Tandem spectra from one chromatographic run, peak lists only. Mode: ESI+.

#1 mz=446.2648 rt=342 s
{"peak_list": [[118.0419,1],[140.0250,3],[157.0799,1],[164.0508,1],[171.0937,1],[186.0352,13],[187.0380,1],[301.2008,4],[302.2053,1],[376.2732,1],[398.2574,2],[418.2336,1],[443.3228,1],[446.2645,100]]}

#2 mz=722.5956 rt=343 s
{"peak_list": [[144.0766,1],[164.0522,1],[236.1328,15],[442.3464,5],[443.3508,2],[460.3588,38],[461.3604,11],[462.3663,2],[468.2444,1],[480.3646,4],[481.3743,1],[498.3765,14],[499.3776,4],[722.5953,100]]}

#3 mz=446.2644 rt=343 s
{"peak_list": [[105.0404,1],[118.0417,1],[120.0372,1],[140.0259,2],[153.0672,1],[159.0938,1],[169.0077,2],[186.0352,15],[187.0395,1],[221.0989,2],[301.2010,5],[398.2592,1],[443.3281,1],[446.2637,100]]}

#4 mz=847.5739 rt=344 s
{"peak_list": [[118.0412,38],[147.0230,8],[164.0518,100],[165.0548,6],[166.0485,5],[184.0537,8],[261.2053,4],[330.2663,7],[376.2770,30],[377.2740,10],[378.2735,6],[424.2821,13],[425.2830,5],[426.2887,4]]}

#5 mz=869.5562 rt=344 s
{"peak_list": [[184.0536,2],[317.1675,17],[335.1787,16],[343.2188,3],[377.2578,5],[446.2645,100],[447.2678,27],[448.2687,6],[511.2968,3],[511.3309,2],[512.3107,2],[513.3052,2],[519.2594,5],[867.4756,6]]}

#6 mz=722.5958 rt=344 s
{"peak_list": [[236.1333,9],[237.1366,1],[365.0980,2],[367.2545,2],[377.2572,2],[442.3496,4],[460.3589,35],[461.3619,9],[462.3618,2],[479.2769,1],[480.3658,4],[498.3759,12],[499.3782,4],[722.5957,100]]}

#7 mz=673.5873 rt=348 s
{"peak_list": [[95.0555,6],[184.0525,76],[307.1390,6],[311.2449,8],[339.1869,11],[348.2764,100],[349.2827,29],[355.1730,8],[357.1953,7],[390.2928,63],[391.2953,11],[412.2673,8],[575.4974,12],[671.3842,20]]}

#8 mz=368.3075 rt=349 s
{"peak_list": [[69.0358,3],[81.0381,5],[83.0536,4],[86.0288,100],[87.0131,20],[87.0318,5],[93.0394,4],[95.0555,7],[97.0716,4],[104.0420,25],[107.0571,3],[109.0722,4],[121.0744,6],[135.0915,6]]}

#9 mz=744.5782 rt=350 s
{"peak_list": [[184.0525,14],[415.2757,4],[467.3057,5],[491.3677,3],[600.5094,5],[601.5172,4],[641.5218,3],[657.5076,100],[658.5117,44],[659.5111,9],[670.5373,17],[671.5463,7],[672.5486,2],[744.5762,56]]}

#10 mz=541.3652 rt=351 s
{"peak_list": [[102.0075,9],[109.0734,9],[131.0377,10],[132.0036,20],[132.0225,17],[149.0505,100],[261.1131,22],[292.2495,13],[317.2361,9],[334.2631,38],[335.2669,11],[411.2973,50],[523.3536,46],[524.3592,13]]}

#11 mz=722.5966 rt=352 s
{"peak_list": [[144.0790,1],[162.0908,1],[236.1335,12],[237.1355,3],[442.3490,5],[443.3522,2],[460.3577,38],[461.3621,10],[462.3627,2],[480.3648,5],[481.3700,1],[498.3762,13],[499.3785,5],[722.5953,100]]}

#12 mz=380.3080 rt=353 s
{"peak_list": [[67.0212,7],[72.0474,90],[81.0376,15],[95.0551,22],[105.0400,7],[107.0575,8],[109.0732,13],[118.0589,100],[119.0589,10],[121.0739,7],[123.0888,7],[133.0756,7],[157.0777,12],[378.3156,11]]}

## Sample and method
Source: Amanita pachycolea
Acquired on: impact HD
Material: mushroom fruiting body tissue
Setting: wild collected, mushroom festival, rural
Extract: methanol
Study: Mount Pisgah Mushrooms 2019 Samples
Tags: Mushrooms, Mount Pisgah
Accession: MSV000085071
